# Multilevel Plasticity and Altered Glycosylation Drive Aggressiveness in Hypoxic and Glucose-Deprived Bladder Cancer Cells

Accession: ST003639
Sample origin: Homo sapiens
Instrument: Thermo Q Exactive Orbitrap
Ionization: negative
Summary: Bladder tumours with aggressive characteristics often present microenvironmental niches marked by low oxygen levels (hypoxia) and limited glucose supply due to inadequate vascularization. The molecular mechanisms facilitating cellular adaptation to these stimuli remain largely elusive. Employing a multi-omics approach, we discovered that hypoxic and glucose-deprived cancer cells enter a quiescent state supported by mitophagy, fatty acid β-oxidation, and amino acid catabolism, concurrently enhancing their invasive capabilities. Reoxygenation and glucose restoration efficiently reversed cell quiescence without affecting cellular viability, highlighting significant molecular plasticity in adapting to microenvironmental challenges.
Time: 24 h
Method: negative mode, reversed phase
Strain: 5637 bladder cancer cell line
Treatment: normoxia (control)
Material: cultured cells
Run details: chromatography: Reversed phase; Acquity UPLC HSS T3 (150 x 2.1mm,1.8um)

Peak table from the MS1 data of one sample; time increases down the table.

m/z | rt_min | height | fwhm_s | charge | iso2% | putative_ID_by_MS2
162.839 | 7.64 | 5.8e6 | 5 | - | - |
277.145 | 7.64 | 1.2e6 | 7 | 1 | - |
160.842 | 7.69 | 6.3e6 | 79 | - | - |
158.978 | 7.69 | 2.3e6 | 15 | - | - |
213.883 | 7.69 | 1.3e6 | 195 | - | - |
183.848 | 7.71 | 8.9e5 | 106 | - | - |
452.280 | 7.75 | 1.8e6 | 7 | 1 | - | LPE 16:0, C21H44NO7P [M-H]-
170.833 | 7.75 | 9.3e5 | 164 | - | - |
132.867 | 7.80 | 2.4e6 | 290 | - | - |
540.332 | 7.84 | 9.0e6 | 7 | 1 | 5 |
160.842 | 7.84 | 7.0e6 | 32 | - | - |
162.839 | 7.84 | 6.5e6 | 25 | - | - |
164.836 | 7.84 | 2.0e6 | 120 | - | - |
557.323 | 7.84 | 9.7e5 | 8 | 1 | - |
478.295 | 7.88 | 7.1e5 | 7 | 1 | - |
182.988 | 7.91 | 9.0e6 | 45 | - | - |
239.068 | 7.91 | 2.7e6 | 7 | 1 | - |
566.348 | 7.95 | 2.7e6 | 7 | 1 | 6 | LPC 18:1, C26H52NO7P [M+HCOO]-
158.978 | 7.95 | 2.2e6 | 12 | - | - |
388.157 | 8.02 | 1.3e6 | 7 | 1 | - |
134.865 | 8.04 | 2.3e6 | 176 | - | - |
478.295 | 8.11 | 3.9e6 | 8 | 1 | 4 | LPE 18:1, C23H46NO7P [M-H]-
436.285 | 8.13 | 6.2e6 | 7 | 1 | 3 |
233.155 | 8.13 | 1.1e6 | 8 | 1 | - |
566.348 | 8.19 | 6.8e6 | 8 | 1 | 6 | LPC 18:1, C26H52NO7P [M+HCOO]-
155.874 | 8.19 | 1.6e6 | 110 | - | - |
583.338 | 8.19 | 8.3e5 | 8 | 1 | 6 |
526.353 | 8.22 | 7.8e5 | 8 | 1 | - |
250.145 | 8.24 | 2.4e6 | 7 | 1 | - |
186.864 | 8.42 | 1.4e6 | 76 | - | - |
188.861 | 8.42 | 9.0e5 | 157 | - | - |
462.301 | 8.46 | 7.3e5 | 8 | 1 | - |
146.965 | 8.51 | 8.5e6 | 205 | - | - |
182.988 | 8.69 | 1.3e7 | 48 | 1 | - |
130.991 | 8.69 | 5.9e6 | 97 | - | - |
228.994 | 8.69 | 2.6e6 | 186 | 1 | - |
804.579 | 8.73 | 1.1e6 | 142 | 1 | 13 | PC 34:1, C42H82NO8P [M+HCOO]-
199.170 | 8.78 | 1.6e6 | 5 | 1 | - |
480.311 | 8.80 | 9.1e5 | 7 | 1 | - |
182.988 | 8.82 | 1.2e7 | 27 | - | - |
209.949 | 8.87 | 9.4e5 | 51 | - | - |
146.010 | 8.89 | 1.5e6 | 249 | - | - |
250.145 | 8.96 | 4.5e6 | 5 | 1 | - |
480.311 | 9.07 | 5.1e6 | 7 | 1 | 5 |
568.364 | 9.23 | 1.5e6 | 10 | 1 | 7 |
146.010 | 9.30 | 1.8e6 | 23 | - | - |
167.836 | 9.32 | 9.4e5 | 76 | - | - |
182.988 | 9.36 | 1.1e7 | 27 | - | - |
169.834 | 9.36 | 1.2e6 | 73 | - | - |
271.229 | 9.45 | 7.4e5 | 5 | 1 | - |
464.316 | 9.50 | 2.3e6 | 8 | 1 | 4 |
195.811 | 9.50 | 1.9e6 | 27 | - | - |
146.010 | 9.50 | 1.8e6 | 10 | - | - |
197.808 | 9.52 | 2.2e6 | 29 | 1 | 49 |
301.218 | 9.73 | 3.9e6 | 5 | 1 | - |
146.010 | 9.73 | 2.2e6 | 15 | - | - |
271.229 | 9.95 | 3.7e6 | 8 | 1 | 1 | C16H31O3-
227.202 | 9.98 | 2.6e6 | 5 | 1 | - |
161.913 | 10.02 | 1.0e6 | 40 | - | - |
146.010 | 10.05 | 3.0e6 | 18 | - | - |
182.988 | 10.07 | 1.1e7 | 51 | - | - |
327.234 | 10.11 | 2.6e7 | 5 | 1 | 3 | C22H31O2-
283.244 | 10.11 | 7.3e5 | 5 | - | - |
146.010 | 10.23 | 3.9e6 | 11 | - | - |
375.276 | 10.25 | 7.9e5 | 5 | 1 | - |
303.234 | 10.29 | 1.5e7 | 5 | 1 | 2 |
253.218 | 10.29 | 3.2e6 | 12 | 1 | - |
681.299 | 10.29 | 9.6e5 | 4 | 1 | - |
698.289 | 10.29 | 8.1e5 | 4 | 1 | - |
329.250 | 10.43 | 6.6e6 | 5 | 1 | 3 |
134.894 | 10.45 | 1.9e7 | 55 | - | - |
279.234 | 10.45 | 2.9e6 | 5 | 1 | - |
135.894 | 10.45 | 2.2e6 | 52 | 1 | - |
161.913 | 10.45 | 1.7e6 | 31 | - | - |
375.276 | 10.45 | 1.5e6 | 5 | 1 | - |
365.247 | 10.45 | 1.2e6 | 5 | 1 | 31 |
132.899 | 10.45 | 9.7e5 | 48 | - | - |
146.010 | 10.56 | 7.0e6 | 20 | - | - |
329.250 | 10.63 | 7.2e5 | 5 | 1 | - |
161.913 | 10.65 | 1.8e6 | 8 | - | - |
578.350 | 10.67 | 8.8e5 | 5 | 1 | - |
245.985 | 10.70 | 3.5e6 | 80 | 1 | 1 |
134.865 | 10.70 | 2.2e6 | 93 | - | - |
305.249 | 10.70 | 8.6e5 | 8 | 1 | - |
135.970 | 10.70 | 7.2e5 | 25 | - | - |
132.867 | 10.72 | 2.2e6 | 74 | - | - |
761.556 | 10.72 | 1.6e6 | 11 | 1 | 13 |
139.006 | 10.72 | 1.0e6 | 23 | - | - |
115.920 | 10.74 | 3.5e6 | 48 | 1 | 22 |
105.959 | 10.81 | 1.2e6 | 16 | - | - |
144.991 | 10.83 | 2.9e6 | 43 | - | - |
109.999 | 10.83 | 1.2e6 | 32 | - | - |
161.913 | 10.85 | 2.5e6 | 13 | - | - |
94.004 | 10.85 | 1.2e6 | 22 | - | - |
265.160 | 10.85 | 1.2e6 | 6 | - | - |
296.982 | 10.85 | 9.5e5 | 33 | - | - |
265.034 | 10.85 | 8.9e5 | 10 | - | - |
265.149 | 10.89 | 3.7e8 | 12 | 1 | 4 |
350.126 | 10.89 | 1.7e6 | 14 | - | - |
365.074 | 10.89 | 1.2e6 | 10 | 1 | 7 |
531.304 | 10.89 | 1.2e6 | 6 | 1 | - | C24H51O8S2-
402.219 | 10.89 | 8.5e5 | 10 | 1 | - |
146.010 | 10.91 | 1.4e7 | 21 | - | - |
305.250 | 10.91 | 1.3e6 | 5 | - | - |
135.970 | 10.91 | 9.9e5 | 9 | - | - |
153.992 | 10.91 | 7.4e5 | 25 | - | - |
331.265 | 10.96 | 1.1e6 | 5 | 1 | - |
255.234 | 11.00 | 9.9e6 | 7 | 1 | - |
161.913 | 11.00 | 5.1e6 | 16 | - | - |
887.519 | 11.00 | 2.1e6 | 10 | 1 | 42 |
199.058 | 11.00 | 2.1e6 | 42 | - | - |
914.538 | 11.00 | 8.2e5 | 12 | 1 | 15 |
134.894 | 11.02 | 3.0e7 | 34 | - | - |
136.891 | 11.02 | 1.0e7 | 29 | - | - |
115.920 | 11.02 | 5.9e6 | 34 | 1 | 21 |
135.894 | 11.02 | 3.3e6 | 32 | 1 | 36 |
158.975 | 11.02 | 3.0e6 | 38 | 1 | - |
132.867 | 11.02 | 1.9e6 | 32 | - | - |
132.899 | 11.02 | 1.5e6 | 26 | - | - |
218.965 | 11.02 | 7.2e5 | 62 | - | - |
116.928 | 11.04 | 1.1e7 | 35 | - | - |
297.154 | 11.04 | 1.7e6 | 18 | 1 | - |
281.249 | 11.17 | 1.0e7 | 6 | 1 | 2 |
142.923 | 11.19 | 8.5e5 | 25 | - | - |
118.004 | 11.22 | 3.2e6 | 29 | - | - |
112.985 | 11.28 | 1.6e7 | 105 | - | - |
144.991 | 11.30 | 3.8e6 | 30 | - | - |
118.004 | 11.33 | 3.8e6 | 6 | - | - |
139.006 | 11.33 | 2.3e6 | 27 | - | - |
146.965 | 11.37 | 7.9e6 | 151 | - | - |
82.953 | 11.41 | 1.1e6 | 48 | - | - |
144.991 | 11.45 | 4.1e6 | 9 | 1 | - |
146.010 | 11.48 | 2.8e7 | 34 | - | - |
139.006 | 11.48 | 3.0e6 | 9 | - | - |
821.569 | 11.54 | 8.4e5 | 52 | - | - |
136.891 | 11.56 | 3.5e6 | 16 | - | - |
393.279 | 11.56 | 2.2e6 | 6 | 1 | 28 |
105.959 | 11.56 | 2.0e6 | 51 | - | - |
135.970 | 11.56 | 2.0e6 | 74 | - | - |
185.021 | 11.58 | 1.5e6 | 40 | 1 | - |
403.308 | 11.58 | 9.8e5 | 6 | 1 | - |
144.991 | 11.61 | 4.5e6 | 16 | - | - |
248.974 | 11.63 | 1.9e7 | 33 | 1 | - |
94.004 | 11.63 | 3.9e6 | 35 | 1 | - |
109.999 | 11.63 | 3.7e6 | 48 | 1 | - |
139.006 | 11.63 | 3.5e6 | 16 | 1 | 5 |
109.003 | 11.63 | 2.3e6 | 43 | 1 | 12 |
93.008 | 11.63 | 1.4e6 | 39 | 1 | 11 |
157.918 | 11.63 | 1.2e6 | 39 | - | - |
109.933 | 11.63 | 9.7e5 | 27 | - | - |
185.982 | 11.63 | 8.8e5 | 27 | - | - |
137.010 | 11.63 | 8.0e5 | 61 | - | - |
118.015 | 11.65 | 1.9e7 | 30 | 1 | - |
141.923 | 11.65 | 1.9e7 | 31 | 1 | 3 |
125.928 | 11.65 | 1.1e7 | 43 | 1 | 3 |
118.004 | 11.65 | 8.9e6 | 25 | 1 | - |
162.005 | 11.65 | 3.1e6 | 30 | 1 | - |
121.999 | 11.65 | 2.3e6 | 31 | 1 | - |
142.923 | 11.65 | 2.1e6 | 33 | 1 | - |
99.925 | 11.65 | 2.0e6 | 34 | - | - |
126.928 | 11.65 | 1.3e6 | 39 | 1 | - |
149.994 | 11.65 | 1.3e6 | 27 | 1 | - |
147.007 | 11.65 | 1.1e6 | 18 | 1 | - |
139.929 | 11.65 | 9.2e5 | 31 | - | - |
286.977 | 11.65 | 8.5e5 | 20 | 1 | - |
90.009 | 11.65 | 7.7e5 | 29 | - | - |
146.010 | 11.67 | 5.7e7 | 16 | 1 | - |
309.175 | 11.67 | 8.9e6 | 8 | 1 | - |
153.992 | 11.67 | 2.7e6 | 29 | 1 | - |
169.015 | 11.67 | 8.3e5 | 18 | 1 | - |
170.022 | 11.67 | 7.3e5 | 17 | - | - |
178.880 | 11.69 | 2.7e6 | 62 | 1 | 41 |
311.170 | 11.74 | 7.2e6 | 21 | 1 | 4 |
144.991 | 11.80 | 4.2e6 | 5 | - | - |
134.894 | 11.87 | 1.3e7 | 26 | - | - |
136.891 | 11.87 | 4.5e6 | 8 | - | - |
143.901 | 11.87 | 4.0e6 | 9 | - | - |
353.201 | 11.87 | 2.4e6 | 13 | 1 | 4 |
265.149 | 11.89 | 5.6e6 | 25 | 1 | 5 |
325.185 | 11.97 | 1.1e7 | 18 | 1 | 4 |
293.180 | 11.97 | 1.0e7 | 14 | 1 | 4 |
397.228 | 12.06 | 1.0e6 | 14 | 1 | 4 |
143.901 | 12.15 | 9.6e6 | 18 | - | - |
139.006 | 12.15 | 2.5e6 | 17 | - | - |
158.911 | 12.15 | 1.8e6 | 30 | - | - |
182.988 | 12.26 | 5.8e6 | 228 | - | - |
228.994 | 12.26 | 1.0e6 | 228 | - | - | C4H3F6O4-
339.201 | 12.28 | 1.0e7 | 20 | 1 | 4 |
139.006 | 12.28 | 2.1e6 | 8 | - | - |
283.265 | 12.34 | 2.1e7 | 8 | 1 | 2 |
337.207 | 12.37 | 2.6e6 | 14 | 1 | - |
139.006 | 12.37 | 2.6e6 | 7 | - | - |
172.039 | 12.37 | 9.2e5 | 24 | - | - |
142.923 | 12.37 | 7.4e5 | 198 | - | - |
79.956 | 12.39 | 6.0e6 | 27 | - | - |
158.911 | 12.39 | 1.8e6 | 26 | - | - |
309.281 | 12.47 | 2.1e6 | 12 | 1 | - |
143.901 | 12.58 | 1.6e7 | 24 | - | - |
146.010 | 12.58 | 1.0e7 | 12 | - | - |
144.991 | 12.58 | 5.5e6 | 47 | - | - |
139.006 | 12.58 | 2.1e6 | 13 | - | - |
135.944 | 12.61 | 3.8e6 | 9 | - | - |
381.233 | 12.63 | 1.0e6 | 16 | 1 | - |
321.211 | 12.67 | 8.4e5 | 17 | 1 | - |
146.010 | 12.69 | 1.0e7 | 18 | - | - |
125.928 | 12.69 | 3.4e6 | 17 | - | - |
139.006 | 12.69 | 2.4e6 | 50 | - | - |
137.940 | 12.69 | 2.3e6 | 12 | - | - |
158.911 | 12.69 | 1.9e6 | 5 | - | - |
118.004 | 12.69 | 1.8e6 | 17 | - | - |
177.869 | 12.69 | 1.6e6 | 42 | - | - |
175.873 | 12.71 | 8.9e6 | 37 | - | - |
79.956 | 12.74 | 9.3e6 | 12 | - | - |
95.916 | 12.74 | 1.8e6 | 33 | - | - |
485.284 | 12.76 | 1.2e6 | 30 | 1 | 6 |
509.290 | 12.78 | 1.3e6 | 26 | 1 | 4 |
135.944 | 12.87 | 6.8e6 | 17 | 1 | 40 |
256.839 | 12.87 | 2.8e6 | 38 | - | - |
226.862 | 12.87 | 2.2e6 | 40 | - | - |
169.904 | 12.87 | 9.3e5 | 90 | - | - |
112.936 | 12.87 | 9.1e5 | 52 | - | - |
288.811 | 12.87 | 7.5e5 | 35 | - | - |
176.881 | 12.87 | 7.2e5 | 33 | - | - |
143.901 | 12.89 | 2.1e7 | 17 | - | - |
79.956 | 12.89 | 1.0e7 | 19 | - | - |
144.991 | 12.89 | 6.1e6 | 17 | - | - |
134.894 | 12.89 | 5.9e6 | 12 | - | - |
145.897 | 12.93 | 3.1e6 | 46 | - | - |
134.894 | 12.95 | 6.0e6 | 42 | - | - |
224.866 | 13.02 | 1.2e7 | 40 | - | - |
491.720 | 13.02 | 8.3e5 | 43 | 2 | - |
144.909 | 13.04 | 2.1e6 | 40 | - | - |
473.284 | 13.04 | 8.8e5 | 20 | 1 | - |
79.956 | 13.13 | 8.2e6 | 14 | - | - |
158.911 | 13.15 | 1.9e6 | 27 | - | - |
597.487 | 13.17 | 7.7e5 | 12 | 1 | 9 |
111.929 | 13.19 | 2.2e6 | 35 | - | - |
192.894 | 13.19 | 1.8e6 | 34 | - | - |
160.911 | 13.21 | 1.8e6 | 103 | - | - |
144.991 | 13.26 | 7.5e6 | 28 | - | - |
146.908 | 13.52 | 1.3e6 | 88 | - | - |
146.010 | 13.55 | 9.2e6 | 12 | - | - |
144.991 | 13.55 | 8.2e6 | 15 | - | - |
135.944 | 13.59 | 4.1e6 | 15 | - | - |
158.911 | 13.59 | 2.0e6 | 28 | - | - |
139.006 | 13.59 | 1.7e6 | 11 | - | - |
885.553 | 13.61 | 1.9e6 | 149 | - | - | PI 38:4, C47H83O13P [M-H]-
144.991 | 13.68 | 7.9e6 | 12 | 1 | - |
123.030 | 13.75 | 9.9e5 | 230 | - | - |
146.010 | 13.79 | 9.2e6 | 7 | - | - |
135.944 | 13.79 | 4.2e6 | 12 | - | - |
124.991 | 13.79 | 7.9e5 | 180 | - | - |
160.911 | 13.81 | 1.9e6 | 27 | - | - |
886.557 | 13.81 | 9.4e5 | 151 | - | - |
141.923 | 13.83 | 4.5e6 | 17 | - | - |
134.894 | 13.86 | 5.5e6 | 5 | - | - |
146.908 | 13.88 | 1.3e6 | 12 | - | - |
134.894 | 13.99 | 5.3e6 | 9 | - | - |
135.944 | 14.03 | 5.2e6 | 9 | - | - |
158.975 | 14.03 | 2.1e6 | 24 | - | - |
158.911 | 14.03 | 2.1e6 | 15 | - | - |
125.928 | 14.08 | 2.8e6 | 15 | - | - |
134.894 | 14.10 | 5.3e6 | 5 | - | - |
160.911 | 14.10 | 1.9e6 | 15 | - | - |
146.908 | 14.17 | 1.4e6 | 13 | - | - |
134.894 | 14.23 | 5.4e6 | 9 | - | - |
125.928 | 14.36 | 2.7e6 | 7 | - | - |
146.908 | 14.36 | 1.4e6 | 27 | - | - |
135.944 | 14.39 | 4.6e6 | 7 | - | - |
158.975 | 14.41 | 2.0e6 | 8 | - | - |
141.923 | 14.43 | 4.2e6 | 19 | - | - |
144.991 | 14.45 | 5.7e6 | 16 | - | - |
125.928 | 14.45 | 2.7e6 | 5 | - | - |
158.911 | 14.45 | 2.2e6 | 32 | - | - |
160.911 | 14.45 | 2.0e6 | 15 | - | - |
146.010 | 14.48 | 8.9e6 | 16 | - | - |
135.944 | 14.48 | 5.7e6 | 5 | - | - |
143.901 | 14.48 | 2.9e6 | 48 | - | - |
134.894 | 14.65 | 5.0e6 | 7 | - | - |
160.911 | 14.70 | 2.1e6 | 15 | - | - |
118.004 | 14.70 | 1.6e6 | 11 | - | - |
146.010 | 14.72 | 9.1e6 | 11 | - | - |
141.923 | 14.72 | 4.2e6 | 28 | - | - |
135.944 | 14.72 | 4.0e6 | 49 | - | - |
118.004 | 14.79 | 1.5e6 | 8 | - | - |
146.010 | 14.96 | 8.3e6 | 11 | - | - |
158.911 | 14.96 | 2.2e6 | 21 | - | - |
144.991 | 14.99 | 4.6e6 | 9 | - | - |
160.911 | 14.99 | 2.0e6 | 20 | - | - |
804.579 | 14.99 | 8.2e5 | 163 | - | - |
134.894 | 15.01 | 4.8e6 | 9 | - | - |
465.306 | 15.03 | 1.8e6 | 33 | 1 | 4 |
146.908 | 15.05 | 1.6e6 | 40 | - | - |
158.911 | 15.08 | 2.0e6 | 9 | - | - |
158.911 | 15.25 | 2.0e6 | 7 | - | - |
146.965 | 15.30 | 2.0e7 | 21 | 1 | 1 |
134.894 | 15.30 | 1.1e7 | 20 | - | - |
130.991 | 15.30 | 2.7e6 | 31 | - | - |
169.834 | 15.30 | 7.9e5 | 23 | - | - |
156.963 | 15.32 | 1.6e6 | 23 | - | - |
154.036 | 15.32 | 9.1e5 | 144 | 1 | 4 |
146.010 | 15.34 | 8.0e6 | 19 | - | - |
158.975 | 15.34 | 2.8e6 | 39 | - | - |
158.911 | 15.34 | 2.1e6 | 7 | - | - |
160.911 | 15.34 | 2.0e6 | 21 | - | - |
139.006 | 15.34 | 1.7e6 | 110 | - | - |
141.923 | 15.36 | 4.1e6 | 27 | - | - |
125.928 | 15.36 | 2.9e6 | 45 | - | - |
158.911 | 15.45 | 2.0e6 | 5 | - | - |
129.975 | 15.50 | 4.8e6 | 5 | - | - |
114.935 | 15.50 | 2.8e6 | 4 | - | - |
102.956 | 15.50 | 1.4e6 | 6 | - | - |
112.985 | 15.52 | 4.9e7 | 6 | 1 | 4 |
242.944 | 15.52 | 3.2e7 | 5 | 1 | 2 |
158.978 | 15.52 | 2.8e7 | 5 | 1 | 15 |
146.908 | 15.52 | 2.2e7 | 5 | - | - |
310.932 | 15.52 | 1.7e7 | 4 | 1 | - |
378.920 | 15.52 | 1.4e7 | 4 | 1 | - |
226.966 | 15.52 | 1.2e7 | 4 | 1 | 13 |
248.961 | 15.52 | 1.1e7 | 5 | - | - |
148.906 | 15.52 | 9.5e6 | 5 | - | - |
123.901 | 15.52 | 9.2e6 | 6 | - | - |
446.907 | 15.52 | 7.2e6 | 4 | - | - |
508.878 | 15.52 | 6.7e6 | 4 | - | - |
362.942 | 15.52 | 6.5e6 | 4 | 1 | - |
178.880 | 15.52 | 6.2e6 | 5 | - | - |
294.954 | 15.52 | 6.1e6 | 4 | 1 | 12 |
155.874 | 15.52 | 6.0e6 | 5 | - | - |
576.865 | 15.52 | 4.5e6 | 4 | - | - |
125.899 | 15.52 | 4.4e6 | 5 | - | - |
393.895 | 15.52 | 4.3e6 | 4 | - | - |
157.871 | 15.52 | 3.5e6 | 5 | - | - |
325.907 | 15.52 | 3.4e6 | 6 | - | - |
356.925 | 15.52 | 3.3e6 | 5 | 1 | 16 |
159.979 | 15.52 | 3.2e6 | 6 | 1 | - |
424.913 | 15.52 | 3.1e6 | 4 | - | - |
492.900 | 15.52 | 2.8e6 | 4 | - | - |
180.879 | 15.52 | 2.5e6 | 5 | - | - |
130.983 | 15.52 | 2.2e6 | 5 | 1 | 12 |
644.853 | 15.52 | 2.2e6 | 4 | - | - |
638.836 | 15.52 | 1.9e6 | 5 | - | - |
560.888 | 15.52 | 1.7e6 | 4 | - | - |
116.934 | 15.52 | 1.4e6 | 4 | - | - |
127.896 | 15.52 | 1.4e6 | 5 | - | - |
554.871 | 15.52 | 1.3e6 | 5 | - | - |
462.880 | 15.52 | 1.0e6 | 6 | - | - |
592.838 | 15.52 | 9.6e5 | 7 | - | - |
706.824 | 15.52 | 9.1e5 | 5 | - | - |
159.869 | 15.52 | 9.0e5 | 5 | - | - |
246.849 | 15.52 | 8.7e5 | 6 | - | - |
342.765 | 15.52 | 8.4e5 | 5 | - | - |
461.883 | 15.52 | 8.0e5 | 4 | - | - |
530.868 | 15.52 | 7.7e5 | 4 | - | - |
622.859 | 15.52 | 7.5e5 | 5 | - | - |
246.937 | 15.52 | 7.5e5 | 5 | - | - |
591.841 | 15.52 | 7.3e5 | 5 | - | - |
174.956 | 15.54 | 1.2e8 | 6 | 1 | 1 |
304.915 | 15.54 | 2.2e7 | 5 | 1 | 1 |
189.931 | 15.54 | 1.6e7 | 7 | - | - |
319.890 | 15.54 | 1.1e7 | 5 | - | - |
145.941 | 15.54 | 9.9e6 | 7 | 1 | 4 |
288.937 | 15.54 | 9.3e6 | 5 | 1 | 14 |
440.890 | 15.54 | 8.9e6 | 5 | - | - |
372.903 | 15.54 | 8.6e6 | 5 | - | - |
146.960 | 15.54 | 7.6e6 | 6 | - | - |
257.920 | 15.54 | 5.0e6 | 6 | - | - |
394.892 | 15.54 | 3.9e6 | 9 | - | - |
387.878 | 15.54 | 3.6e6 | 5 | - | - |
502.861 | 15.54 | 3.3e6 | 5 | - | - |
303.913 | 15.54 | 3.1e6 | 5 | - | - |
570.848 | 15.54 | 3.0e6 | 5 | - | - |
96.959 | 15.54 | 2.8e6 | 7 | - | - |
434.873 | 15.54 | 2.6e6 | 5 | - | - |
178.949 | 15.54 | 2.5e6 | 6 | - | - |
334.866 | 15.54 | 2.2e6 | 6 | - | - |
455.866 | 15.54 | 2.0e6 | 5 | - | - |
109.051 | 15.54 | 2.0e6 | 9 | - | - |
121.912 | 15.54 | 1.9e6 | 5 | - | - |
101.951 | 15.54 | 1.6e6 | 6 | - | - |
517.836 | 15.54 | 1.5e6 | 5 | - | - |
449.849 | 15.54 | 1.5e6 | 5 | - | - |
586.821 | 15.54 | 1.5e6 | 7 | - | - |
275.918 | 15.54 | 1.3e6 | 5 | - | - |
524.850 | 15.54 | 1.3e6 | 7 | - | - |
418.896 | 15.54 | 1.3e6 | 5 | - | - |
523.853 | 15.54 | 1.3e6 | 5 | - | - |
486.883 | 15.54 | 1.2e6 | 5 | - | - |
585.824 | 15.54 | 1.2e6 | 5 | - | - |
89.940 | 15.54 | 1.1e6 | 4 | - | - |
308.908 | 15.54 | 1.0e6 | 5 | - | - |
102.922 | 15.54 | 1.0e6 | 6 | - | - |
654.809 | 15.54 | 8.1e5 | 5 | - | - |
175.951 | 15.54 | 8.1e5 | 5 | - | - |
118.965 | 15.54 | 7.6e5 | 6 | - | - |
305.911 | 15.54 | 7.3e5 | 5 | - | - |
320.887 | 15.56 | 1.0e7 | 9 | 1 | 5 |
307.868 | 15.56 | 4.3e6 | 9 | - | - |
388.875 | 15.56 | 3.6e6 | 7 | 1 | 7 |
276.915 | 15.56 | 2.3e6 | 10 | 1 | - |
335.863 | 15.56 | 2.2e6 | 7 | - | - |
